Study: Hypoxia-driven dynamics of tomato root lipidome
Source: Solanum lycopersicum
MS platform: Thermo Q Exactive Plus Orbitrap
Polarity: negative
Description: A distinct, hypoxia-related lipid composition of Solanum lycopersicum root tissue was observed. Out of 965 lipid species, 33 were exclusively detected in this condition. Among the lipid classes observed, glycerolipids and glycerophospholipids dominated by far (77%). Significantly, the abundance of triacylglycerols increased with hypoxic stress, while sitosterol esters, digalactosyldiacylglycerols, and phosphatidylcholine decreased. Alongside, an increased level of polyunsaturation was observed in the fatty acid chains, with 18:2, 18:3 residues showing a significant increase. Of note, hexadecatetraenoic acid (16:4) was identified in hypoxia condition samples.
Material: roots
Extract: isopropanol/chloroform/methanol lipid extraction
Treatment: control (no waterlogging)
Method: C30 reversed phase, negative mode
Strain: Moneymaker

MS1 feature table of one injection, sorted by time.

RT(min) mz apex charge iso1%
11.23 870.526 1.9e5 - -
11.25 748.514 1.9e5 - -
11.25 812.462 7.2e4 1 69
11.25 750.513 6.7e4 1 40
11.26 158.983 6.5e4 - -
11.27 146.922 9.7e4 - -
11.30 586.469 7.1e4 1 45
11.30 700.446 6.6e4 1 54
11.31 112.980 1.1e5 - -
11.32 112.981 1.3e5 - -
11.33 149.936 4.8e5 - -
11.33 724.493 3.5e5 1 42
11.33 100.924 2.9e5 - -
11.33 113.023 1.8e5 - -
11.33 146.926 1.6e5 - -
11.33 112.980 1.6e5 - -
11.33 115.959 9.3e4 - -
11.33 144.978 7.4e4 - -
11.35 160.917 2.5e5 - -
11.35 131.914 2.4e5 - -
11.35 145.049 1.9e5 - -
11.35 145.926 1.6e5 - -
11.35 112.945 1.3e5 - -
11.35 101.940 1.1e5 - -
11.35 115.915 1.0e5 - -
11.35 158.990 9.6e4 - -
11.35 115.878 9.3e4 - -
11.35 144.865 8.1e4 - -
11.35 128.927 6.9e4 - -
11.35 112.989 6.6e4 - -
11.37 817.514 2.7e5 1 55
11.37 795.528 1.5e5 - -
11.37 102.930 1.1e5 - -
11.37 144.916 9.5e4 - -
11.37 743.487 9.1e4 1 53
11.39 134.921 1.4e5 - -
11.39 160.934 1.0e5 - -
11.39 260.899 8.9e4 - -
11.39 198.864 7.2e4 - -
11.40 200.858 5.7e5 - -
11.40 117.918 4.3e5 - -
11.40 101.932 4.1e5 - -
11.40 114.933 4.0e5 - -
11.40 226.978 4.0e5 1 6
11.40 259.901 3.8e5 - -
11.40 134.893 3.7e5 - -
11.40 145.930 3.7e5 - -
11.40 146.920 2.8e5 - -
11.40 130.928 2.7e5 - -
11.40 303.898 2.7e5 1 28
11.40 199.850 2.6e5 - -
11.40 213.910 1.8e5 1 12
11.40 256.906 1.6e5 - -
11.40 201.858 1.4e5 - -
11.40 210.916 1.2e5 - -
11.40 190.920 1.0e5 1 19
11.40 173.925 1.0e5 - -
11.40 417.876 9.5e4 - -
11.40 728.478 9.0e4 1 53
11.40 257.908 8.6e4 - -
11.40 119.923 8.0e4 - -
11.40 159.040 7.4e4 - -
11.40 274.896 7.2e4 - -
11.42 750.508 2.3e5 1 52
11.42 101.923 1.2e5 - -
11.42 336.856 7.7e4 - -
11.42 334.855 6.9e4 - -
11.42 754.539 6.8e4 1 50
11.44 796.512 1.7e5 1 43
11.44 770.498 1.7e5 1 45
11.44 182.988 8.0e4 - -
11.50 146.922 1.3e5 - -
11.53 693.475 6.6e4 1 39
11.56 743.487 8.9e4 - -
11.57 113.925 1.7e5 - -
11.58 705.472 9.6e4 1 42
11.58 100.924 8.0e4 - -
11.60 116.920 3.6e5 - -
11.60 146.922 1.1e5 - -
11.63 113.023 8.7e4 - -
11.67 766.544 6.6e4 - -
11.68 146.922 9.9e4 - -
11.69 113.023 7.0e4 - -
11.70 812.537 8.3e4 - -
11.71 784.513 2.0e5 1 47
11.78 935.520 9.3e4 1 81
11.80 742.548 4.0e5 1 50
11.80 985.610 3.6e5 1 61
11.81 959.595 5.8e5 1 51
11.81 719.487 2.2e5 1 40
11.81 856.525 8.6e4 1 82
11.81 112.980 7.0e4 - -
11.83 113.925 2.3e5 - -
11.84 578.419 7.3e4 1 33
11.85 114.988 6.8e4 - -
11.87 113.925 2.8e5 - -
11.88 741.472 1.4e5 - -
11.88 226.978 6.8e4 - -
11.89 784.514 3.0e5 1 47
11.89 112.980 1.0e5 - -
11.89 715.456 9.7e4 1 48
11.89 657.450 6.9e4 1 37
11.90 117.935 4.7e5 - -
11.90 113.988 3.5e5 - -
11.90 117.918 2.1e5 - -
11.90 113.023 1.4e5 - -
11.90 814.561 1.2e5 1 57
11.90 146.921 1.1e5 - -
11.90 841.549 7.1e4 1 35
11.90 158.990 6.7e4 - -
11.91 131.914 1.0e5 - -
11.92 149.936 4.0e5 - -
11.92 142.928 2.5e5 - -
11.92 840.545 1.6e5 - -
11.92 112.945 9.5e4 - -
11.92 200.858 8.3e4 - -
11.93 258.901 2.4e5 - -
11.93 100.924 1.4e5 1 7
11.93 726.550 1.3e5 1 47
11.93 130.928 1.2e5 - -
11.93 121.028 1.1e5 1 10
11.93 112.987 7.9e4 - -
11.93 742.475 7.4e4 - -
11.94 767.532 2.0e5 1 51
11.94 860.538 1.0e5 1 37
11.95 112.946 7.9e4 - -
11.96 759.501 2.6e5 1 31
11.97 859.534 1.9e5 - -
11.97 113.023 1.3e5 - -
12.05 134.893 4.0e5 - -
12.05 951.234 2.4e5 1 85
12.10 113.023 7.6e4 - -
12.14 136.890 1.9e5 - -
12.14 135.894 7.2e4 - -
12.15 838.433 1.4e5 1 51
12.20 831.530 6.6e4 - -
12.23 760.557 7.6e4 - -
12.24 845.428 3.3e5 1 52
12.26 133.922 2.2e5 - -
12.26 599.509 9.8e4 1 24
12.27 112.980 6.6e4 - -
12.29 782.638 4.6e5 1 46
12.29 742.503 2.5e5 1 52
12.29 598.506 2.4e5 - -
12.30 117.918 1.8e5 - -
12.30 130.928 1.2e5 - -
12.30 595.422 8.6e4 1 42
12.30 666.493 7.5e4 1 46
12.33 405.337 5.2e5 1 27
12.33 112.980 1.0e5 - -
12.35 754.545 1.9e5 1 26
12.35 112.945 9.8e4 - -
12.36 130.928 1.2e5 - -
12.37 664.477 1.5e5 1 43
12.38 753.542 4.0e5 - -
12.38 149.936 3.9e5 - -
12.38 113.925 2.7e5 - -
12.38 710.467 1.9e5 1 52
12.38 596.490 1.5e5 1 54
12.38 756.519 6.9e4 1 40
12.42 835.558 8.8e4 1 60
12.42 145.049 1.7e5 - -
12.42 112.980 1.1e5 - -
12.43 231.931 1.9e5 - -
12.43 130.928 1.2e5 - -
12.47 112.981 1.0e5 - -
12.49 149.936 4.1e5 1 3
12.49 707.487 1.4e5 1 46
12.50 113.988 3.6e5 - -
12.50 113.925 3.3e5 - -
12.51 973.610 2.9e5 1 59
12.51 859.534 2.2e5 1 45
12.51 756.563 7.3e4 1 43
12.52 112.980 1.3e5 - -
12.52 100.924 1.8e5 - -
12.52 113.023 1.5e5 - -
12.52 158.981 7.0e4 - -
12.54 113.988 4.5e5 - -
12.55 776.545 2.1e5 1 42
12.55 798.528 7.5e4 1 49
12.55 127.039 6.7e4 - -
12.58 130.928 1.7e5 - -
12.59 113.925 4.4e5 - -
12.59 173.925 6.3e4 - -
12.60 226.978 2.9e5 - -
12.60 117.918 2.8e5 - -
12.60 112.946 1.5e5 - -
12.60 121.028 1.4e5 - -
12.60 158.990 9.9e4 - -
12.62 142.928 3.9e5 - -
12.62 118.925 1.5e5 - -
12.62 158.967 8.8e4 - -
12.62 781.547 7.6e4 1 57
12.62 159.041 6.5e4 - -
12.63 149.936 4.5e5 - -
12.63 159.978 4.2e5 - -
12.63 131.914 1.7e5 1 15
12.63 764.523 1.7e5 1 44
12.63 786.574 1.2e5 1 44
12.63 303.898 1.2e5 - -
12.63 145.926 1.1e5 - -
12.63 101.940 7.3e4 - -
12.63 102.930 6.6e4 - -
12.63 160.934 6.4e4 - -
12.63 274.896 6.4e4 - -
12.63 873.550 6.3e4 1 47
12.64 189.920 5.2e5 - -
12.64 772.514 3.8e5 1 43
12.64 200.858 3.4e5 - -
12.64 101.932 3.1e5 1 7
12.64 134.894 2.9e5 - -
12.64 259.901 2.2e5 - -
12.64 118.935 9.6e4 - -
12.64 256.906 9.2e4 - -
12.64 159.038 8.2e4 - -
12.64 158.981 8.0e4 - -
12.64 336.856 6.2e4 - -
12.66 113.925 4.7e5 - -
12.66 145.930 2.1e5 - -
12.66 683.466 2.1e5 1 53
12.68 146.921 1.5e5 - -
12.68 115.879 6.6e4 - -
12.69 133.922 4.1e5 1 12
12.69 142.928 4.0e5 - -
12.69 160.973 3.7e5 - -
12.69 134.893 3.1e5 - -
12.69 117.918 2.9e5 - -
12.69 114.933 2.7e5 - -
12.69 118.923 2.4e5 - -
12.69 160.917 2.0e5 - -
12.69 134.921 1.2e5 - -
12.69 136.890 1.1e5 - -
12.69 739.540 1.0e5 - -
12.69 114.988 1.0e5 - -
12.69 201.858 8.7e4 - -
12.69 117.924 8.4e4 - -
12.69 115.924 7.5e4 - -
12.69 190.920 6.8e4 - -
12.69 101.923 6.7e4 - -
12.70 793.514 2.6e5 1 46
12.70 213.910 1.0e5 - -
12.70 115.916 6.9e4 - -
12.71 752.524 5.7e5 1 46
12.71 149.936 4.2e5 - -
12.71 761.525 1.5e5 - -
12.71 199.850 1.0e5 - -
12.72 112.980 1.5e5 - -
12.72 112.945 1.2e5 - -
12.72 158.969 7.5e4 - -
12.72 158.909 6.8e4 - -
12.73 784.514 1.8e5 1 47
12.73 138.018 1.2e5 - -
12.73 819.530 6.8e4 1 39
12.75 113.022 1.4e5 - -
12.76 228.994 7.5e4 - -
12.77 764.546 1.7e5 1 52
12.78 116.920 4.2e5 - -
12.78 113.023 1.2e5 - -
12.85 742.533 8.5e4 - -
12.91 113.023 8.5e4 - -
12.95 805.570 4.2e5 1 17
12.98 802.482 9.0e4 - -
12.98 742.541 6.5e4 - -
13.02 100.932 4.7e5 - -
13.02 116.920 2.7e5 - -
13.03 146.922 1.3e5 - -
13.04 113.925 1.3e5 - -
13.04 767.531 9.3e4 1 55
13.04 891.545 9.1e4 1 49
13.05 688.492 4.0e5 1 34
13.05 112.980 6.2e4 - -
13.10 797.542 1.4e5 1 50
13.11 113.023 1.1e5 - -
13.11 112.945 9.7e4 - -
13.14 112.980 7.7e4 - -
13.15 113.925 2.0e5 - -
13.18 112.980 1.2e5 - -
13.18 112.946 1.1e5 - -
13.19 791.564 7.2e4 1 35
13.20 112.980 1.1e5 - -
13.21 116.919 5.2e5 - -
13.22 117.918 1.5e5 - -
13.22 113.022 1.0e5 - -
13.23 574.532 4.7e5 - -
13.23 835.534 3.1e5 1 56
13.23 397.369 1.1e5 1 34
13.23 642.520 9.8e4 - -
13.23 112.987 9.3e4 - -
13.23 687.522 8.7e4 - -
13.23 529.531 6.5e4 1 52
13.25 142.928 2.0e5 - -
13.25 790.561 1.5e5 - -
13.25 112.945 1.2e5 - -
13.25 112.980 1.2e5 - -
13.25 148.918 8.4e4 - -
13.25 592.529 8.1e4 - -
13.26 113.925 2.7e5 - -
13.26 987.626 1.6e5 1 62
13.26 600.521 1.0e5 1 36
13.26 131.914 1.0e5 - -
13.26 688.512 8.3e4 - -
13.27 717.471 2.7e5 1 43
13.27 226.978 1.3e5 - -
13.27 146.922 1.2e5 - -
13.27 200.858 9.5e4 - -
13.29 797.604 4.7e5 1 45
13.29 149.936 4.2e5 - -
13.29 113.987 4.2e5 - -
13.29 212.910 4.1e5 - -
13.29 258.901 2.2e5 - -
13.29 117.918 1.7e5 - -
13.29 113.023 1.6e5 - -
13.29 112.988 1.4e5 - -
13.29 160.917 1.0e5 - -
13.29 114.988 8.7e4 - -
13.29 786.573 8.3e4 1 46
13.30 117.935 4.0e5 - -
13.30 133.922 2.4e5 - -
13.30 142.928 2.2e5 - -
13.30 112.981 1.0e5 - -
13.30 158.990 8.1e4 - -
13.33 134.893 2.2e5 - -
13.33 580.494 7.0e4 1 47
13.34 116.920 4.9e5 - -
13.34 112.945 8.0e4 - -
13.41 113.925 2.6e5 - -
13.41 134.893 2.4e5 - -
13.42 807.530 1.2e5 1 47
13.42 136.890 8.1e4 - -
13.42 220.877 7.7e4 - -
13.42 216.879 6.4e4 - -
13.46 113.023 7.8e4 - -
13.46 598.505 6.8e4 1 49
13.46 112.981 6.6e4 - -
13.48 855.595 7.6e4 - -
13.50 113.925 2.4e5 - -
13.51 117.935 3.4e5 - -
13.51 117.918 1.5e5 - -
13.51 854.592 1.2e5 - -
13.51 863.437 8.5e4 - -
13.52 714.442 1.3e5 - -
13.52 815.436 1.0e5 - -
13.52 113.023 7.0e4 - -
13.53 146.922 1.0e5 - -
13.55 713.887 6.6e4 1 46
13.56 814.434 2.2e5 - -
13.57 113.925 2.0e5 - -
13.59 113.023 1.0e5 - -
13.61 116.920 3.9e5 - -
13.61 748.522 1.5e5 - -
13.63 112.980 7.8e4 - -
13.64 741.527 4.6e5 1 26
13.66 145.049 1.6e5 - -
13.67 778.561 7.2e4 1 50
13.68 116.920 3.4e5 - -
13.68 747.518 3.1e5 - -
13.68 112.980 8.9e4 - -
13.68 112.981 7.1e4 - -
13.72 112.980 1.1e5 - -
13.73 774.538 9.0e4 - -
13.74 113.023 1.1e5 - -
13.75 773.534 1.9e5 - -
13.76 828.576 4.2e5 1 50
13.77 116.920 3.6e5 - -
13.77 112.980 8.8e4 - -
13.78 861.550 3.1e5 1 50
13.79 113.925 1.9e5 - -
13.79 248.960 8.7e4 - -
13.80 975.626 2.7e5 1 54
13.80 112.980 1.0e5 - -
13.80 830.583 6.9e4 - -
13.83 800.545 1.1e5 1 43
13.84 113.023 9.7e4 - -
13.85 113.925 2.8e5 - -
13.85 987.626 8.9e4 1 60
13.85 811.558 6.3e4 1 55
13.88 117.935 5.0e5 - -
13.90 142.928 2.5e5 - -
13.91 158.967 7.1e4 - -
13.92 117.918 1.9e5 - -
13.93 149.936 3.9e5 - -
13.93 849.550 1.6e5 1 52
13.93 112.946 1.2e5 - -
13.94 158.990 7.3e4 - -
13.96 708.546 8.4e4 - -
13.98 112.980 1.5e5 - -
13.99 112.945 1.5e5 - -
13.99 837.574 1.2e5 - -
14.00 113.024 6.5e4 - -
14.01 766.539 4.4e5 1 48
14.03 114.933 2.3e5 - -
14.03 112.981 1.6e5 - -
14.04 786.529 4.0e5 1 50
14.04 113.925 3.9e5 - -
14.04 685.482 3.3e5 1 40
14.04 130.928 1.6e5 - -
14.04 102.930 6.7e4 - -
14.05 226.978 3.0e5 1 6
14.05 303.898 1.1e5 - -
14.05 199.850 7.8e4 1 24
